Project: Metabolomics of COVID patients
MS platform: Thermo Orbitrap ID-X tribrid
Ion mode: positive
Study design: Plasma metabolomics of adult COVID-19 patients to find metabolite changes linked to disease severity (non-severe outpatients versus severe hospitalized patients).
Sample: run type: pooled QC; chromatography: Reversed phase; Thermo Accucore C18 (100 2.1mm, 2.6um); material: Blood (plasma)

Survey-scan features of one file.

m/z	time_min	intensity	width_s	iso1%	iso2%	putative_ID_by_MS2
84.9599	0.05	9.6e6	5	-	-
107.9507	0.08	2.4e6	2	-	-
84.9599	0.10	9.5e6	4	-	-
118.9428	0.11	3.3e6	7	-	-
84.9599	0.13	9.3e6	3	-	-
107.9506	0.14	2.8e6	14	-	-
84.9600	0.19	9.7e6	2	-	-
117.9350	0.19	2.9e6	9	-	-
107.9506	0.23	2.6e6	3	-	-
84.9599	0.24	1.0e7	4	-	-
118.9428	0.24	3.6e6	6	-	-
145.9298	0.24	2.9e6	15	-	-
117.9350	0.25	2.8e6	6	-	-
84.9600	0.26	9.4e6	2	-	-
135.9455	0.26	8.8e6	12	-	-
107.9506	0.26	2.7e6	5	-	-
135.9455	0.32	8.6e6	7	-	-
107.9506	0.33	2.6e6	2	-	-
84.9599	0.34	9.5e6	4	-	-
145.9298	0.39	2.8e6	7	-	-
107.9506	0.39	2.7e6	6	-	-
84.9600	0.40	9.6e6	3	-	-
84.9599	0.42	9.8e6	4	-	-
118.9428	0.44	3.4e6	4	-	-
107.9506	0.44	2.8e6	15	-	-
84.9600	0.45	9.5e6	2	-	-
135.9456	0.45	8.7e6	3	-	-
117.9350	0.50	3.0e6	13	-	-
145.9298	0.51	2.9e6	17	-	-
84.9600	0.52	9.4e6	2	-	-
84.9599	0.53	1.0e7	2	-	-
135.9455	0.54	8.8e6	7	-	-
84.9600	0.55	9.5e6	2	-	-
118.9428	0.55	2.8e6	4	-	-
107.9507	0.55	2.6e6	2	-	-
118.9427	0.57	3.5e6	8	-	-
117.9350	0.63	2.7e6	3	-	-
84.9600	0.64	9.4e6	2	-	-
135.9455	0.64	8.5e6	4	-	-
117.9350	0.65	2.7e6	3	-	-
135.9455	0.66	8.7e6	3	-	-
107.9506	0.67	2.6e6	5	-	-
84.9599	0.67	1.1e7	3	-	-
86.9929	0.69	4.4e6	2	-	-
84.9599	0.70	4.9e7	3	-	-
130.9653	0.70	6.6e6	2	-	-
102.9705	0.71	1.4e7	2	1	1
105.0035	0.71	6.8e6	2	1	26
132.9984	0.71	5.8e6	3	2	-
84.9599	0.72	1.4e8	3	1	1
86.9929	0.72	3.7e7	3	1	21
68.9824	0.72	1.1e7	3	1	17
84.9600	0.73	1.4e8	3	1	1
86.9930	0.73	4.7e7	2	1	16
130.9654	0.73	2.0e7	3	2	1
102.9705	0.73	1.8e7	3	1	1
105.0035	0.73	1.2e7	2	1	14
117.9459	0.73	4.7e6	4	-	-
148.9758	0.73	4.0e6	3	3	-
86.9929	0.74	4.9e7	2	1	16
130.9654	0.74	2.0e7	3	2	1
105.0035	0.74	1.2e7	3	1	14
68.9824	0.74	1.1e7	4	1	16
114.9878	0.74	1.1e7	3	2	12
214.9179	0.74	9.3e6	3	3	1
132.9984	0.74	7.5e6	3	1	12
198.9403	0.74	7.4e6	3	2	11
216.9509	0.74	6.5e6	3	2	9
87.9937	0.74	6.4e6	4	6	1
118.9428	0.74	5.3e6	6	-	-
88.9528	0.74	3.7e6	4	-	-
200.9733	0.74	3.2e6	3	22	22
230.8903	0.74	2.2e6	3	-	-
102.9705	0.75	1.8e7	2	1	1
84.9600	0.76	8.2e7	2	-	-
86.9930	0.76	2.8e7	3	1	27
84.9600	0.77	5.3e7	2	-	-
86.9930	0.77	1.9e7	2	1	23
84.9599	0.78	3.8e7	4	-	-
90.9769	0.78	4.4e6	2	-	-
114.9878	0.78	3.4e6	3	-	-
86.9929	0.79	1.3e7	2	1	-
288.9222	0.79	5.8e6	4	3	3
220.9348	0.79	3.9e6	3	3	-
272.9447	0.79	2.6e6	4	10	12
304.8961	0.80	2.1e6	4	4	6
226.9516	0.81	3.7e7	4	3	1
242.9255	0.81	1.8e7	4	3	6
90.9769	0.81	8.8e6	2	-	-
158.9641	0.81	8.2e6	4	1	-
430.9138	0.81	4.2e6	3	7	2
362.9264	0.81	3.8e6	4	4	2
258.8994	0.81	3.4e6	4	3	12
378.9002	0.81	2.4e6	4	6	7
174.9381	0.81	2.3e6	4	3	7
446.8877	0.81	2.3e6	3	6	6
122.9246	0.82	2.5e6	5	-	-
90.9769	0.83	8.9e6	10	1	1
96.9220	0.83	5.2e6	2	-	-
216.9229	0.84	1.4e7	7	2	33
112.8959	0.84	7.6e6	3	-	-
232.8967	0.85	1.1e7	8	2	40
248.8706	0.85	3.4e6	7	3	41
98.9191	0.85	2.7e6	7	-	-
82.9451	0.86	2.0e6	5	-	-
80.9481	0.87	5.8e6	6	-	-
98.9195	0.87	2.6e6	3	-	-
112.8959	0.89	1.0e7	5	-	-
96.9220	0.89	7.9e6	7	-	-
222.8679	0.89	2.0e6	7	-	-
114.8930	0.90	2.5e6	7	-	-
219.0267	0.93	2.3e7	7	5	7
191.0404	0.93	4.1e6	6	6	-
140.0683	0.94	1.5e7	2	-	-
83.0218	0.94	1.1e7	3	-	-
156.0422	0.94	7.3e6	3	-	-
115.0367	0.94	6.1e6	3	3	-
225.0347	0.94	5.0e6	3	7	-
104.9925	0.94	2.5e6	4	-	-
144.9921	0.94	2.4e6	5	-	-
207.0143	0.94	2.1e6	5	5	6
203.0527	0.95	1.3e8	5	7	1
104.1072	0.95	6.3e7	2	5	-	C5H14NO [M]+
114.0663	0.95	1.7e7	2	15	-	C4H8N3O+
118.0864	0.95	1.4e7	2	-	-
116.0707	0.95	1.3e7	2	-	-
383.1161	0.95	5.2e6	3	14	-
184.0945	0.95	4.7e6	2	-	-
245.0745	0.95	4.3e6	4	8	-
175.1190	0.95	3.4e6	4	8	-	Arginine, C6H14N4O2 [M+H]+
169.0585	0.95	3.0e6	4	9	-
261.0485	0.95	2.6e6	4	9	7
130.0500	0.96	8.4e6	2	3	-
76.0760	0.96	8.1e6	2	3	-
147.0765	0.96	6.2e6	3	5	-
129.0660	0.96	4.4e6	6	-	-
261.0114	0.96	1.9e6	3	-	-
151.1442	0.97	4.5e6	3	5	-
162.1126	0.98	4.4e7	6	7	-	C7H16NO3+
104.1072	0.98	3.6e7	3	-	-	C5H14NO [M]+
136.0483	0.98	6.0e6	4	3	21
114.0664	0.99	5.6e7	4	4	1	C4H8N3O+
187.0578	0.99	2.1e6	7	7	-
118.0864	1.00	6.8e7	4	5	-
116.0708	1.00	5.6e7	7	6	-
132.0769	1.00	2.3e7	2	3	-
193.1548	1.00	1.3e7	5	8	-	C8H21N2O3+
98.9844	1.01	4.0e6	2	-	-
70.0654	1.01	3.5e6	5	7	-
104.1072	1.02	1.4e7	3	-	-	C5H14NO [M]+
114.0664	1.03	2.4e7	3	-	-	C4H8N3O+
130.1088	1.04	2.0e6	4	3	-
130.0864	1.05	4.7e6	3	-	-	C6H12NO2+
118.0865	1.06	2.7e7	3	-	-
98.9844	1.08	8.9e6	4	-	-
217.0820	1.08	3.6e6	9	8	-	C8H13N2O5+
138.0551	1.09	3.4e6	4	7	-	C7H8NO2+
203.1503	1.09	2.1e6	4	7	-	Symmetric dimethylarginine, C8H18N4O2 [M+H]+
146.1176	1.10	1.4e7	4	7	-	C7H16NO2+
205.1183	1.10	2.2e6	5	7	-
144.1020	1.11	3.0e7	2	-	-
72.0810	1.11	6.9e6	3	-	-
315.0801	1.12	5.0e6	15	11	2	EDTA, C10H16N2O8 [M+Na]+
98.9844	1.14	7.9e6	4	-	-
72.0810	1.15	1.8e7	3	-	-
144.1020	1.16	8.1e7	5	7	-
287.1968	1.16	8.3e6	5	13	1
72.0810	1.17	1.8e7	2	6	-
118.0864	1.18	3.6e7	8	0	-
72.0810	1.19	2.0e7	5	5	-
98.9844	1.23	1.1e7	7	-	-
72.0810	1.24	1.0e7	4	-	-
79.0214	1.24	3.8e6	2	-	-
95.0163	1.24	2.6e6	4	3	5	C2H7O2S+
249.1082	1.25	3.9e6	19	-	-
130.0864	1.26	1.5e7	4	7	-	C6H12NO2+
205.1184	1.26	2.4e6	7	8	-
79.0215	1.27	2.0e7	2	-	-
130.0864	1.28	1.8e7	4	6	-	C6H12NO2+
72.0810	1.28	5.2e6	4	-	-
186.1125	1.28	3.3e6	5	7	-	C9H16NO3+
98.9844	1.29	1.2e7	5	-	-
79.0215	1.30	4.3e7	3	2	5
133.0319	1.30	7.2e6	2	-	-	C5H9O2S+
86.0967	1.30	3.9e6	5	5	-
84.0810	1.30	3.1e6	6	4	-	C5H10N+
192.1594	1.32	1.8e7	4	9	-	Triisopropanolamine, C9H21NO3 [M+H]+
102.0915	1.32	3.7e6	3	4	-	C5H12NO+
185.0305	1.32	2.1e6	8	-	-
79.0215	1.33	4.0e7	2	3	5
150.0584	1.33	3.2e7	3	0	4
133.0319	1.34	1.3e7	3	5	3	C5H9O2S+
98.9844	1.34	9.4e6	2	-	-
104.0530	1.34	3.9e6	5	4	4
79.0214	1.35	4.2e7	6	-	-
280.1392	1.35	4.8e6	7	11	2
262.1285	1.35	2.0e6	7	11	-	C11H20NO6+
346.0093	1.36	5.0e6	33	10	3
130.0864	1.37	1.0e7	3	-	-	C6H12NO2+
160.1332	1.37	8.1e6	8	7	-
